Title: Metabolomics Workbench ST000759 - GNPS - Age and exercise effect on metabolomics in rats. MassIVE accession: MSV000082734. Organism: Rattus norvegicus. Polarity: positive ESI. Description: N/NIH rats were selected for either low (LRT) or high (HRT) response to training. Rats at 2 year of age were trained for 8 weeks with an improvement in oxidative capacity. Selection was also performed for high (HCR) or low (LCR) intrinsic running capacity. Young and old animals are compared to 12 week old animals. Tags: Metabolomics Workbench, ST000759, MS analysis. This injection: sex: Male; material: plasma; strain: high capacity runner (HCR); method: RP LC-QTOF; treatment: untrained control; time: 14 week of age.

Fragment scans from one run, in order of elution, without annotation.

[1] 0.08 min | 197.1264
Product m/z	Abund
80.9478	63
84.0783	106
95.0813	91
96.0372	91
112.0477	88
113.0292	825
113.0677	130
136.9395	62
137.1002	109
137.8939	183
138.0500	78
141.0844	142
152.9197	287
154.9801	66
155.0724	999
155.1099	169
169.8921	69
179.0983	71

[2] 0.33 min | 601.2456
Product m/z	Abund
155.0633	909
173.0729	699
217.0969	892
218.1033	294
261.1217	348
336.0379	240
350.1728	265
389.1648	559
390.1714	587
415.2318	350
416.2412	445
433.1887	630
434.1920	494
442.0400	229
477.2115	494
478.2181	346
566.2632	999
584.2652	988

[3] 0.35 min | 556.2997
Product m/z	Abund
112.8951	359
114.8923	171
136.9408	115
217.1065	326
268.9990	156
276.9008	142
292.8757	217
302.7407	135
304.7506	121
306.7467	117
323.1640	149
371.2266	114
420.6584	113
433.2108	508
458.6876	151
477.2244	126
539.2729	430
556.2950	999

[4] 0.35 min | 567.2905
Product m/z	Abund
112.8951	414
114.8941	260
136.9378	289
138.9398	306
218.9409	190
222.9895	328
268.8332	232
292.8709	387
302.9477	257
326.9725	182
386.9678	292
402.8924	318
402.9676	193
466.9515	320
468.9462	250
484.9254	212
507.0858	173
567.2869	999

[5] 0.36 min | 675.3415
Product m/z	Abund
112.8963	381
114.8931	263
136.9401	345
218.9434	395
234.9208	306
270.8323	474
292.8785	459
294.8692	525
316.9153	264
464.9535	310
495.1669	285
495.1896	920
511.0955	398
511.1543	999
511.1709	372
574.8177	307
577.2470	302
615.2642	317

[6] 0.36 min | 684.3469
Product m/z	Abund
112.8954	160
136.9363	123
217.1085	88
218.9437	121
234.9163	114
292.8786	243
294.8775	106
308.8451	139
316.9254	98
389.1748	102
390.8521	111
433.2052	390
488.8344	145
561.2394	100
586.7990	198
649.2928	263
649.3207	132
684.3553	999

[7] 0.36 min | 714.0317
Product m/z	Abund
112.8948	416
136.9387	467
234.9226	336
270.8291	336
292.8777	999
294.8747	678
295.8737	368
308.8488	403
316.9192	817
450.8178	338
456.8762	450
480.9290	309
532.7974	285
533.8055	293
549.9438	313
615.7917	422
615.8249	411
714.0281	322

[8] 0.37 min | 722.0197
Product m/z	Abund
136.9393	439
234.9185	424
292.8772	611
294.8694	999
295.8732	343
300.9427	462
316.9158	381
361.9174	344
458.8784	478
459.8749	537
496.9133	468
525.9382	378
541.8842	773
557.8469	347
557.8658	443
563.9421	564
623.8310	424
623.9044	519

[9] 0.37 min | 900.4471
Product m/z	Abund
292.8745	472
294.8704	394
316.9187	254
450.8078	247
464.7907	189
474.8523	266
524.7407	440
540.7083	248
540.8821	278
548.7937	203
606.7548	282
622.7180	318
704.7252	694
720.6981	526
720.8618	242
802.7057	999
802.8688	270
900.4419	845

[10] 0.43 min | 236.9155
Product m/z	Abund
98.9748	12
135.0798	28
136.9396	515
138.9377	999
159.0322	16
176.8746	57
219.1423	22
236.9169	297

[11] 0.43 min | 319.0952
Product m/z	Abund
94.9299	60
136.9405	207
138.9379	378
160.9012	13
176.8764	13
176.9323	17
192.9104	9
218.9436	106
220.9012	9
220.9416	188
221.0369	8
234.9184	14
236.8846	6
236.9138	116
258.9609	7
259.1254	5
274.9084	120
319.0957	999

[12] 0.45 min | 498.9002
Product m/z	Abund
136.9389	338
138.9375	83
160.8980	204
176.8749	509
218.9457	341
220.9484	140
234.9152	116
236.9107	291
302.9522	119
316.9219	204
318.9217	420
334.8970	118
340.8851	460
400.9211	215
425.1350	436
438.8691	522
454.8810	128
498.9017	999

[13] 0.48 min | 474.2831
Product m/z	Abund
59.0634	65
60.0658	9
88.0772	9
88.1136	509
119.0867	28
135.0799	6
387.1818	7
415.2147	48
457.3246	7
472.6668	5
472.7755	6
474.2806	999

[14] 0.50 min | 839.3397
Product m/z	Abund
425.1371	434
453.1678	999
839.3409	116

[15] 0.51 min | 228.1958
Product m/z	Abund
55.0565	116
67.0561	188
81.0707	159
83.0869	76
93.0695	59
95.0869	226
97.1002	44
109.1017	133
119.0865	44
121.1043	44
133.1011	55
137.0939	43
147.1179	54
151.1496	61
175.1470	312
193.1583	323
211.1707	221
228.1981	999

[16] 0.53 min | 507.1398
Product m/z	Abund
409.1708	33
417.2196	18
425.1331	999
425.1988	12
447.1155	28
472.3161	13
507.1349	88

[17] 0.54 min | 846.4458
Product m/z	Abund
119.0859	152
135.0809	61
147.0654	10
281.1391	130
295.1177	41
397.2018	44
413.8923	16
415.2107	999
432.2372	494
846.4398	192

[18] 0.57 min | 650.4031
Product m/z	Abund
119.0857	56
135.0801	12
203.1407	12
219.1746	509
235.1797	8
236.1385	24
236.1671	10
281.1433	25
387.1759	8
397.1980	8
415.2112	214
432.2405	76
437.1949	56
438.1991	9
453.1708	61
454.1703	100
633.4276	7
650.4052	999

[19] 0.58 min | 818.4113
Product m/z	Abund
105.0713	15
119.0863	110
135.0807	28
267.1239	19
281.1389	52
295.1174	17
387.1808	274
397.2020	15
404.2074	159
415.2129	999
432.2387	504
818.4095	300

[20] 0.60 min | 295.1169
Product m/z	Abund
85.0366	42
91.0534	26
105.0751	63
127.0893	26
133.0646	999
133.1002	26
136.9361	29
149.0252	150
151.0785	64
163.1107	23
212.1427	82
231.2089	28
235.1620	94
249.2200	68
277.1057	45
277.1385	34
277.2135	250
295.1198	605

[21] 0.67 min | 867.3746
Product m/z	Abund
451.7296	28
453.1673	999
454.0591	16
454.2512	15
454.3951	17
454.8840	156
867.3723	146

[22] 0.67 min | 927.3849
Product m/z	Abund
379.1119	13
437.1989	32
453.1649	236
454.1549	14
454.1738	19
455.1670	28
512.1257	17
513.1791	999
513.2411	14
513.2978	21
867.3636	186
927.3792	566

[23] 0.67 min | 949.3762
Product m/z	Abund
437.1952	50
453.1662	999
475.1510	83
535.1096	18
535.1690	340
535.2146	29
535.2448	11
563.0660	11
867.3847	46
889.3522	200
949.3811	146

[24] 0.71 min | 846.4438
Product m/z	Abund
119.0858	120
135.0807	43
281.1389	98
295.1179	27
397.2016	29
415.2111	999
432.2380	382
846.4417	158

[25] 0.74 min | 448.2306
Product m/z	Abund
98.9850	156
133.0647	42
208.9529	194
210.9495	95
256.2151	14
273.2210	16
274.2245	33
279.1236	15
297.1327	45
318.9214	126
320.9190	258
430.8885	999
431.2077	56
431.3137	30

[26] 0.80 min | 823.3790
Product m/z	Abund
407.1877	16
408.1874	23
409.1739	255
437.1936	999
438.1966	23
439.2025	15
453.1674	91
454.1719	60
455.1692	130
823.3777	673

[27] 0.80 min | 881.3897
Product m/z	Abund
437.2004	15
453.1699	149
467.1835	999
513.1865	11
881.3821	191

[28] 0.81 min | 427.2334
Product m/z	Abund
59.0633	268
119.0931	16
133.0656	6
133.0867	6
177.1091	6
262.9859	32
283.1695	12
284.1741	22
344.9971	6
356.2728	9
367.1969	12
391.2940	29
409.9365	20
410.2881	10
410.3228	64
427.2371	999

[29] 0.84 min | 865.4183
Product m/z	Abund
416.2043	37
433.1896	48
434.1848	39
437.1930	337
439.2083	15
449.7898	12
450.1933	25
450.2175	19
451.1553	171
451.2093	999
451.2642	44
453.1699	366
467.1756	53
469.1872	14
481.2015	19
497.2121	33
865.4075	622

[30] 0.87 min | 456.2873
Product m/z	Abund
59.0628	34
60.0818	7
88.1126	399
119.0838	13
156.1388	20
261.1118	6
403.3119	12
421.3285	15
438.8741	6
438.8921	10
439.3393	21
456.2805	999
